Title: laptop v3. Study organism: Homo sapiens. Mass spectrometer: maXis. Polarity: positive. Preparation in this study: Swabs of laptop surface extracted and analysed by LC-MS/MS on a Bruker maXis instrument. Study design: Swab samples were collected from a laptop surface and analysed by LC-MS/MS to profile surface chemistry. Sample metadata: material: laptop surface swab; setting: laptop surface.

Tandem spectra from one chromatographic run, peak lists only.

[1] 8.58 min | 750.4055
strong (>30%): 709.379 710.384 711.376
medium (5-30%): 331.145 387.210 432.091 490.178 669.465 670.469 685.431 686.440 693.347 695.352 696.373 712.381 713.380 747.529 748.511

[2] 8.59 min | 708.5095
strong (>30%): 327.079 365.128 383.133 439.203 440.206 495.263 496.265 551.326 607.385 663.459 670.458 706.541
medium (5-30%): 449.292 664.458 669.971 670.957 671.485 705.500

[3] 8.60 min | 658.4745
strong (>30%): 401.230 658.472
medium (5-30%): 173.154 185.134 214.153 402.231 402.274 403.241 427.294 495.259 551.330 654.941 655.447 655.508 655.943 656.460 656.478
weak (<5%): 311.217

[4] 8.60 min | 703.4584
strong (>30%): 669.466 669.967 670.470
medium (5-30%): 226.952 430.911 551.326 607.386 670.982 701.491
weak (<5%): 663.453 671.465 700.523

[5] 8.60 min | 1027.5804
strong (>30%): 365.137
medium (5-30%): 226.949 365.190 366.139 367.143 685.429
weak (<5%): 686.442

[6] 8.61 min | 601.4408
strong (>30%): 317.171 318.176 601.444
medium (5-30%): 82.118 129.989 159.196 167.108 219.056 226.956 301.187 303.162 319.185 331.196 333.200 347.219 470.283 558.404 599.433

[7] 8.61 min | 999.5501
strong (>30%): 337.104 338.104 685.435
medium (5-30%): 226.954 333.198 334.206 335.182 336.178 337.199 338.209 339.107 417.254 555.317 601.486 615.441 686.439 687.516 997.659

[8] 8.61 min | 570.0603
strong (>30%): 570.055
medium (5-30%): 105.072 129.989 158.966 183.067 226.959 231.088 294.700 301.182 308.216 328.331 363.927 384.353 402.160 455.358 457.431 567.421 567.880

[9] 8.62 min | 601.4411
strong (>30%): 317.170 601.441
medium (5-30%): 129.986 316.153 318.172 319.186 320.184 343.230 345.204 346.213 599.445 599.484
weak (<5%): 197.780 219.072 233.208 235.094 337.141 582.841

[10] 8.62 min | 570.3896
strong (>30%): 570.389
medium (5-30%): 47.925 167.105 226.892 226.954 250.250 275.120 292.202 302.185 317.169 339.188 344.228 456.307 483.342 487.044 505.374 567.451 568.418

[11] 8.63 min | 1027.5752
strong (>30%): 365.135
medium (5-30%): 158.960 226.952 364.982 365.217 366.137 685.438 686.448 701.495
weak (<5%): 216.916 336.927 367.138 601.413 687.454 747.447 957.704

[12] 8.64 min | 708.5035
strong (>30%): 261.110 365.133 551.322 607.394 608.391 609.400 663.447 664.452 670.455 670.963 705.484 705.832 706.494
medium (5-30%): 262.121 429.280 671.954 706.804 708.508

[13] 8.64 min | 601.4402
strong (>30%): 317.171
medium (5-30%): 318.177 319.184 345.201 365.134 601.440
weak (<5%): 138.127 317.222 347.223

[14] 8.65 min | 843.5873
strong (>30%): 843.588
medium (5-30%): 841.581
weak (<5%): 155.060 183.104 243.184 265.957 304.973 349.211 401.931 421.226 499.426 502.127 602.431 615.458 773.467 781.557 841.678 841.873

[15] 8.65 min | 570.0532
strong (>30%): 570.051
medium (5-30%): 122.992 158.965 193.195 215.092 226.953 279.228 289.149 291.193 292.198 301.167 317.191 331.221 395.372 503.381 505.377 566.381 568.418

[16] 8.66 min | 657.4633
strong (>30%): 401.227 402.226
medium (5-30%): 173.153 175.031 315.193 375.235 399.206 401.291 403.238 404.244 429.290 444.298 597.464 598.716 654.442 654.537 654.935 657.466

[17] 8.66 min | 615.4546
strong (>30%): 139.108 208.943 229.069 262.165 263.156 265.132 313.269 317.155 331.197 335.186 359.221 361.231 363.209 537.706 600.728 612.453 613.438 613.478

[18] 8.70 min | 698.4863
strong (>30%): 698.484
medium (5-30%): 226.951 247.002 340.928 362.929 417.221 418.232 430.914 475.394 543.400 628.389 631.506 665.518 669.962 695.494 695.515 695.537 696.459

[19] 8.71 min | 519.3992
strong (>30%): 263.162
medium (5-30%): 115.054 151.117 159.122 165.129 246.125 262.866 263.108 264.165 265.166 387.232 445.261 464.124 464.750 517.374 519.401
weak (<5%): 84.908 181.087

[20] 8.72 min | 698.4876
strong (>30%): 698.485
medium (5-30%): 226.951 417.228
weak (<5%): 259.146 272.191 299.189 362.924 415.327 430.902 443.273 445.270 467.352 622.472 629.475 689.819 695.495 695.543 696.483

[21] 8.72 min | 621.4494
strong (>30%): 619.456 621.451
medium (5-30%): 96.049 153.094 158.958 164.923 211.095 217.079 226.187 327.320 362.237 363.218 364.229 426.666 433.339 573.408 583.468 619.791

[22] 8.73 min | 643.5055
strong (>30%): 164.920 233.076 385.236 641.481 643.507
medium (5-30%): 129.982 152.119 232.906 283.268 333.166 345.200 359.218 361.220 386.238 387.207 387.235 389.223 640.952

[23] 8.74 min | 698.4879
strong (>30%): 698.489
weak (<5%): 158.965 226.952 266.824 312.290 317.177 362.926 403.251 415.212 417.225 445.262 446.302 629.435 679.822 694.970 695.519 696.501 696.972

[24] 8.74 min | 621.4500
strong (>30%): 621.449
medium (5-30%): 164.921 211.093 433.343 619.456
weak (<5%): 107.104 158.958 165.017 197.976 230.164 299.175 341.215 351.197 467.790 495.314 498.789 540.886 618.493

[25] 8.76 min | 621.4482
strong (>30%): 619.449 621.449
medium (5-30%): 164.926 165.109 181.910 211.098 217.084 226.950 275.207 295.147 303.154 309.184 334.209 334.286 367.202 397.331 573.419 619.535

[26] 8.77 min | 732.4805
strong (>30%): 698.488 698.990 699.495
medium (5-30%): 103.046 226.954 265.962 476.297 699.993 705.818 729.523 729.583 730.536
weak (<5%): 129.988 445.260 467.206 571.012 604.353 698.195

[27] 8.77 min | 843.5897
strong (>30%): 843.592
medium (5-30%): 226.954 841.584
weak (<5%): 155.106 265.962 365.136 504.276 508.163 545.395 658.348 709.437 808.530 809.530 839.382 839.519 839.576 840.093 840.590

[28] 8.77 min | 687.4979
strong (>30%): 173.152 232.199 401.230 683.961 684.484 685.441 685.505
medium (5-30%): 115.112 214.154 231.197 271.926 403.248 417.224 427.298 429.259 431.270 684.959 685.966

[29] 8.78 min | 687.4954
strong (>30%): 173.152 401.232 402.235 683.961 684.478 685.434 685.496
medium (5-30%): 185.132 231.197 311.218 405.230 429.266 431.277 435.265 543.382 683.459 683.499 684.965

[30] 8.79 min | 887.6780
strong (>30%): 887.675
medium (5-30%): 226.954 263.156 277.014 307.148 365.125 536.353 545.420 601.330 627.353 628.406 629.400 631.407 876.626 883.663 884.620 885.637 885.917

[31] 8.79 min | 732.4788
strong (>30%): 698.484 698.986 699.487
medium (5-30%): 144.991 158.965 226.954 445.247 447.269 475.268 597.401 697.471 699.987 728.531 729.524 730.529
weak (<5%): 704.470 717.473 728.506

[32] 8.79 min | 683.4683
strong (>30%): 226.946 401.228 402.231 683.474
medium (5-30%): 115.115 164.919 173.155 175.134 214.158 267.120 289.242 399.217 401.271 402.487 429.268 680.449 680.497 681.527

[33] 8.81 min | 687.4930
strong (>30%): 115.110 117.091 173.150 214.152 401.226 683.467 683.958 684.476 685.440 685.498 687.493
medium (5-30%): 232.207 233.175 311.218 347.279 402.230 403.240 404.238

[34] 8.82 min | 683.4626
strong (>30%): 683.471
medium (5-30%): 115.110 173.152 214.155 231.189 290.232 401.228 428.284 429.276 543.388 561.403 646.430 649.599 680.501 681.460 681.528 681.576 681.958

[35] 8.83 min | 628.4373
strong (>30%): 628.429
medium (5-30%): 179.096 216.931 226.954 317.171 343.235 345.198 347.218 373.217 374.226 374.268 484.375 503.823 504.363 563.451 608.749 625.469 626.467

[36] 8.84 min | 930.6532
strong (>30%): 927.670 930.659
medium (5-30%): 139.076 158.965 224.101 226.951 265.961 319.183 333.198 415.317 455.230 792.490 816.576 847.318 856.756 926.654 928.043 928.653

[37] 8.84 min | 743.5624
strong (>30%): 265.961 485.281 741.529
medium (5-30%): 129.988 226.954 266.961 335.212 446.964 485.336 486.284 698.999 725.170 739.473 739.508 739.572 740.003 740.495 741.653

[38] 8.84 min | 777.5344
strong (>30%): 265.959 774.561 775.569 777.538
medium (5-30%): 158.966 200.116 226.955 238.246 519.324 568.286 594.541 644.428 680.118 698.488 698.980 699.484 773.555 775.029

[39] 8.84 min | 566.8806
strong (>30%): 158.963 226.951 563.426 564.435
medium (5-30%): 129.989 147.113 153.064 265.964 267.154 285.222 300.317 322.312 327.224 362.924 430.908 485.349 486.364 564.876

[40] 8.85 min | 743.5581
strong (>30%): 741.524 743.559
medium (5-30%): 129.986 158.963 164.064 164.919 207.095 226.950 265.963 387.262 462.268 485.285 486.290 487.296 683.458 697.488 739.524 742.000

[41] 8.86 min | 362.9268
strong (>30%): 158.960 226.949
medium (5-30%): 105.031 140.180 149.024 160.130 182.894 243.088 263.236 265.165 294.265 297.028 318.220 347.189 360.215 361.166 361.197 361.265

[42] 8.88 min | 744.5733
strong (>30%): 741.526 744.569
medium (5-30%): 129.984 223.122 226.952 251.097 362.932 379.249 401.941 469.915 485.281 539.426 646.446 665.464 698.490 740.499 742.534 743.034

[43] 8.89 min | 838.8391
strong (>30%): 226.953 265.972 294.940 362.928 430.909 498.911 566.885 834.571 834.618 835.607 836.546 836.596
medium (5-30%): 190.138 254.141 299.199 348.704 702.879 805.582

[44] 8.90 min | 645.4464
strong (>30%): 233.078 645.454
medium (5-30%): 135.123 189.078 233.124 271.152 331.159 333.168 347.215 361.248 386.238 389.226 627.369 641.956 642.405 642.469 643.448 643.526

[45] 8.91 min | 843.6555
strong (>30%): 843.648
medium (5-30%): 129.988 177.125 226.953 233.072 256.066 429.262 432.919 509.326 561.356 585.338 586.373 587.363 645.444 726.841 822.210 841.592 841.628

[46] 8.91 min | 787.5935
strong (>30%): 785.555 787.585
medium (5-30%): 207.069 270.985 337.164 368.877 503.283 513.400 584.876 623.463 662.549 699.503 718.457 752.998 755.524 783.538 783.576 784.575

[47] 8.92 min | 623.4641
strong (>30%): 211.093 623.466
medium (5-30%): 131.083 133.099 199.148 213.162 217.085 224.840 260.764 277.143 292.237 309.169 315.162 325.114 371.225 395.375 426.369 445.344

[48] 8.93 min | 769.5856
strong (>30%): 158.961 226.951 362.926 769.578
medium (5-30%): 129.989 261.146 485.282 487.299 487.311 487.321 488.325 513.314 516.324 698.994 765.566 766.050 767.604 767.678

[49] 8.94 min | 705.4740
strong (>30%): 226.951 365.131 366.136 430.912 701.489 703.508 705.483
medium (5-30%): 158.961 229.001 265.962 362.932 639.497 640.483 668.519 687.844 701.534 702.509 702.978

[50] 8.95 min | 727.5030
strong (>30%): 727.505
medium (5-30%): 262.250 263.247 320.857 445.244 517.517 546.519 593.452 685.430 686.430 698.483 698.978 705.472 708.569 710.569 724.560 725.502 725.544

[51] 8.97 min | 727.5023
strong (>30%): 727.505
medium (5-30%): 685.423 724.517 724.835 725.156 725.501
weak (<5%): 226.951 262.249 265.960 640.441 658.447 686.451 698.474 705.807 723.578 724.566 725.005 725.840

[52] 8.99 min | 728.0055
strong (>30%): 728.007
medium (5-30%): 726.500
weak (<5%): 203.106 226.952 352.220 445.262 527.344 685.428 686.453 687.435 691.449 698.492 705.832 724.835 725.162 725.500 725.541 726.178

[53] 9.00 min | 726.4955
strong (>30%): 724.556 724.830 726.493
medium (5-30%): 95.053 365.132 447.262 473.264 473.292 589.444 660.502 685.439 686.457 690.490 705.508 706.152 723.492 723.551 723.810

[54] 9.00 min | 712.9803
strong (>30%): 158.964 173.153 226.952 709.536 710.485 712.981
medium (5-30%): 265.955 295.252 304.978 359.237 429.276 431.274 558.425 583.382 633.415 709.358 710.135 710.983

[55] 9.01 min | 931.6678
strong (>30%): 226.949 927.657 927.705 928.664 929.662 931.657
medium (5-30%): 151.075 217.080 265.965 285.174 299.679 430.915 501.258 734.339 849.586 902.068 902.638 925.680

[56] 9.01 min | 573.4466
strong (>30%): 261.147 275.161 573.444
medium (5-30%): 106.099 156.077 247.148 261.194 262.145 276.158 290.180 411.369 495.962 507.396 508.398 555.475 570.411 571.427 571.899

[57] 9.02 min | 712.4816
strong (>30%): 712.488
medium (5-30%): 130.989 158.963 185.139 200.949 226.951 265.962 304.970 347.193 362.979 365.131 369.275 458.293 476.238 588.712 645.466 709.979 710.504

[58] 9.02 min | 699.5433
strong (>30%): 226.951 417.223 699.533
medium (5-30%): 158.965 201.164 300.751 311.284 318.184 391.247 401.225 418.228 443.275 522.189 633.406 681.489 696.501 696.572 697.525

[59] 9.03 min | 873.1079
strong (>30%): 226.950 265.962 430.913 843.603 869.645 870.646 873.110
medium (5-30%): 469.943 533.422 537.914 560.496 619.461 741.876 869.744 870.592 870.714 871.457 871.512

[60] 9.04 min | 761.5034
strong (>30%): 727.507 728.012 728.516
medium (5-30%): 221.999 226.956 265.958 267.160 430.901 726.995 729.010 730.022 757.559 758.529 758.583 759.547
weak (<5%): 728.914 740.126 749.514

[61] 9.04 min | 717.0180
strong (>30%): 115.117 173.154 174.154 185.134 226.954 234.175 712.989 713.540 714.538 715.508
medium (5-30%): 158.961 214.162 362.926 405.225 487.331 661.469 712.602 715.033

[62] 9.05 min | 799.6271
strong (>30%): 799.626
medium (5-30%): 129.985 135.003 158.962 213.069 226.950 369.204 515.374 517.367 530.352 544.345 545.358 599.474 639.487 728.007 728.501 767.780 797.561

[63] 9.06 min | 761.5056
strong (>30%): 727.507 728.010 728.510
medium (5-30%): 226.951 352.894 726.989 729.013 729.507 730.015 757.535 758.539 758.582 759.565

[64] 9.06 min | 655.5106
strong (>30%): 655.513
medium (5-30%): 142.939 149.015 189.097 197.985 325.208 345.187 359.250 362.246 380.233 385.234 389.231 402.241 403.235 582.920 653.105 653.433 653.507

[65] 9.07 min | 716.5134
strong (>30%): 185.133 226.951 232.197 289.231 712.986 713.486 713.523 713.545 714.471 714.555
medium (5-30%): 186.131 243.178 255.153 285.132 362.931 461.293 713.995 714.608

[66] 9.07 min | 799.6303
strong (>30%): 799.629
medium (5-30%): 101.055 150.056 226.953 329.186 464.737 521.042 545.348 546.353 644.230 660.458 727.506 728.009 728.509 770.538 795.598 797.554 797.668

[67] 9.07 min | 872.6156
strong (>30%): 869.657 872.614
medium (5-30%): 226.953 231.975 265.960 267.028 294.943 362.926 387.260 396.063 430.916 469.927 559.522 735.001 868.561 868.632 869.603 870.672

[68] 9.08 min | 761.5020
strong (>30%): 727.510 728.010 728.514
medium (5-30%): 226.953 729.015 758.570 759.541

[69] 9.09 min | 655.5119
strong (>30%): 655.511
medium (5-30%): 109.101 116.052 137.130 226.956 265.978 345.210 347.190 360.209 371.279 385.234 604.236 628.759 652.753 653.087 653.438 653.479 653.522

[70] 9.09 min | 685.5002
strong (>30%): 401.228 402.233 685.509
medium (5-30%): 197.980 319.200 375.211 399.216 429.260 430.249 430.927 431.275 602.414 618.668 666.830 668.135 682.134 683.468 683.955

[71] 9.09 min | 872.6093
strong (>30%): 226.951 870.629 872.612
medium (5-30%): 247.053 265.960 301.239 362.926 365.128 401.954 430.913 465.231 498.898 559.416 566.886 615.422 741.869 869.653 870.680

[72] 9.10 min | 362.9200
strong (>30%): 158.964 226.951 243.091
medium (5-30%): 90.975 105.033 129.986 140.051 158.991 163.074 229.022 242.130 244.123 254.110 360.231 360.273 360.351 361.200 361.275

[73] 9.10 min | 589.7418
strong (>30%): 226.955 586.401 586.462 587.468 589.739
medium (5-30%): 117.854 158.971 216.919 227.967 319.233 331.209 332.239 337.120 433.366 541.705 546.283 554.620 573.667

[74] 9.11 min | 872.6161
strong (>30%): 226.952 872.616
medium (5-30%): 158.962 167.931 265.968 362.924 401.930 409.294 559.526 606.578 661.509 810.605 868.531 868.608 869.637 870.103 870.646 870.715
